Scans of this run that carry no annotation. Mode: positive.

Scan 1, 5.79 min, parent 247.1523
strong (>30%): 124.0613 148.0639
medium (5-30%): 154.0530 120.0529 107.0312 83.0299 125.0635

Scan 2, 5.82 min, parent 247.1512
strong (>30%): 124.0610
medium (5-30%): 165.0906 148.0646 83.0280 154.0481 120.0551
weak (<5%): 125.0662 107.0317

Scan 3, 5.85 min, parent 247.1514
strong (>30%): 124.0610 148.0641
medium (5-30%): 154.0507 165.0925 120.0532 83.0294 107.0319 149.0634
weak (<5%): 172.0922 70.0347

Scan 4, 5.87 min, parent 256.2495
strong (>30%): 256.2488
medium (5-30%): 88.0460 102.0628 116.0797
weak (<5%): 83.0543

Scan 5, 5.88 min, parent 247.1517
strong (>30%): 124.0611
medium (5-30%): 148.0628 154.0517 120.0544
weak (<5%): 107.0331

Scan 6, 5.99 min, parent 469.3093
strong (>30%): 469.3098
medium (5-30%): 104.9666
weak (<5%): 466.2368 128.9277 237.0972

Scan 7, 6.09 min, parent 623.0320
strong (>30%): 540.0037 623.0318 477.9850 558.0142
medium (5-30%): 475.9895 393.9633 455.9836 415.9672 413.9717 331.9450 541.0064 351.9511 289.9296 457.9797

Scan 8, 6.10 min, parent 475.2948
strong (>30%): 251.0309 307.0979 363.1629
medium (5-30%): 308.1034 364.1678 252.0351 186.9768 419.2216 128.9291 104.9644 172.9601 325.1082

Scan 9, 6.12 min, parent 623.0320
strong (>30%): 540.0043 623.0315 477.9853 558.0145
medium (5-30%): 393.9639 475.9896 455.9833 413.9709 415.9669 331.9434 541.0073 289.9310 351.9484 287.9370

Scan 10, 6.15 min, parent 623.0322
strong (>30%): 540.0041 623.0321 477.9859 558.0154 393.9634
medium (5-30%): 475.9882 455.9838 413.9706 415.9668 331.9448 351.9516 541.0059 289.9304 457.9785

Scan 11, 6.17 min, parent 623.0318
strong (>30%): 540.0051 623.0308 477.9856 558.0145
medium (5-30%): 393.9648 475.9897 455.9820 413.9717 331.9439 415.9661 351.9521 541.0071 289.9317 457.9797

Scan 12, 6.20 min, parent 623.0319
strong (>30%): 540.0037 623.0316 477.9845 558.0159
medium (5-30%): 393.9644 475.9887 455.9831 413.9704 415.9655 331.9444 541.0062 351.9515 289.9316 269.9243

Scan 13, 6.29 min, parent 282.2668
strong (>30%): 102.0636 93.0383 88.0446 135.0916 107.0565 97.0352
medium (5-30%): 97.0713 95.0565 116.0818

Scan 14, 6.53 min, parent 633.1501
strong (>30%): 633.1483
medium (5-30%): 329.2341
weak (<5%): 184.8672 357.0517 355.0592 266.8806 299.0464 315.1781 228.9680 286.9949 172.9576 343.2118

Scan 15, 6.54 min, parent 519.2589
strong (>30%): 519.2576
medium (5-30%): 184.8696
weak (<5%): 104.9633 517.3880 172.9605 240.9468 128.9302

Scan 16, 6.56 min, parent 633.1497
strong (>30%): 633.1498
medium (5-30%): 329.2316 301.0508 330.2362
weak (<5%): 284.9923 214.9522 357.0538 184.8691 223.0513 225.0294 300.0567 355.0622 73.0138 631.4406

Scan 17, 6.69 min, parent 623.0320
strong (>30%): 540.0045 623.0317 477.9865 558.0146
medium (5-30%): 393.9631 475.9893 455.9841 413.9707 415.9662 331.9451 541.0048 351.9509 290.9155 457.9789

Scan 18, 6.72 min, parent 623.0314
strong (>30%): 540.0040 623.0320 477.9853 558.0139
medium (5-30%): 393.9631 475.9902 455.9828 413.9718 415.9668 351.9523 331.9431 541.0044 457.9787 125.9663

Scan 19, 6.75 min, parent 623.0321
strong (>30%): 540.0043 623.0316 477.9868 558.0168
medium (5-30%): 393.9640 455.9839 475.9914 413.9709 331.9451 415.9672 541.0061 289.9312 351.9531 457.9806

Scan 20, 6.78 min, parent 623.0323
strong (>30%): 540.0051 623.0319 477.9858
medium (5-30%): 558.0160 393.9630 475.9906 455.9821 331.9454 415.9659 413.9715 541.0079 351.9519 457.9764 353.9495

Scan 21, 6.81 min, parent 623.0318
strong (>30%): 540.0029 623.0317 477.9849 558.0147
medium (5-30%): 393.9632 475.9909 455.9818 331.9440 415.9648 413.9696 541.0028 351.9526 457.9818 289.9305

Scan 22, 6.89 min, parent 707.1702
strong (>30%): 707.1708
medium (5-30%): 551.3240 495.2623
weak (<5%): 663.4548 608.3927 607.3982 357.0533 496.2650 552.3345 361.0224 664.4615 90.9460 439.1983 300.0511

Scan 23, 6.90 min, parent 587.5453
strong (>30%): 587.5467 519.2596
medium (5-30%): 520.2625 184.8697 521.2617 585.5391
weak (<5%): 123.0140 585.4503 346.7793 186.9753

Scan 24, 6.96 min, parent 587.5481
strong (>30%): 587.5488 519.2574
medium (5-30%): 520.2614 184.8693
weak (<5%): 123.0146 521.2678 585.5255 200.9349 242.8350 346.7751 214.9516 585.4771 104.9636 244.8400

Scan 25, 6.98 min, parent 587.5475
strong (>30%): 587.5491 519.2573
medium (5-30%): 520.2599 184.8690
weak (<5%): 584.3859 254.9642 521.2652 104.9622 585.5262 176.9931 214.9505 90.9464

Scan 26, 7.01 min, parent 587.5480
strong (>30%): 587.5470
medium (5-30%): 519.2583 520.2614
weak (<5%): 184.8697 521.2668 346.7787 104.9638 585.4420 172.9553 226.8583

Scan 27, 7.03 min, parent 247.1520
strong (>30%): 124.0609
medium (5-30%): 148.0631 165.0945 107.0323
weak (<5%): 120.0550 83.0281 154.0508

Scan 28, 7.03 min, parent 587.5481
strong (>30%): 587.5475
medium (5-30%): 519.2582 520.2603
weak (<5%): 184.8693 521.2624 585.4376 104.9652 214.9512 185.8705

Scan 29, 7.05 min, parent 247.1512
strong (>30%): 124.0610
medium (5-30%): 148.0641 107.0328 165.0925 83.0297
weak (<5%): 125.0663 189.0934 166.9901 66.0016

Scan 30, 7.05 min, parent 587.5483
strong (>30%): 587.5474
medium (5-30%): 519.2589 520.2582
weak (<5%): 184.8696 521.2680 214.9526 585.5361 585.4288 172.9591 104.9651 185.8695 497.2878 284.8002 158.9402

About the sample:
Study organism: Skin microbe isolates
Instrument: impact HD
Study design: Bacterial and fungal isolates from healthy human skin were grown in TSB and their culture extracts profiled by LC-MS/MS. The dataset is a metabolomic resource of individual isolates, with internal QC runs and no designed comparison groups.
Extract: SPE HLB, 100% MeOH elution
Medium: TSB
Setting: human skin isolate
Material: culture extract of skin isolate
Title: Human Skin Microbiome Isolates
Accession: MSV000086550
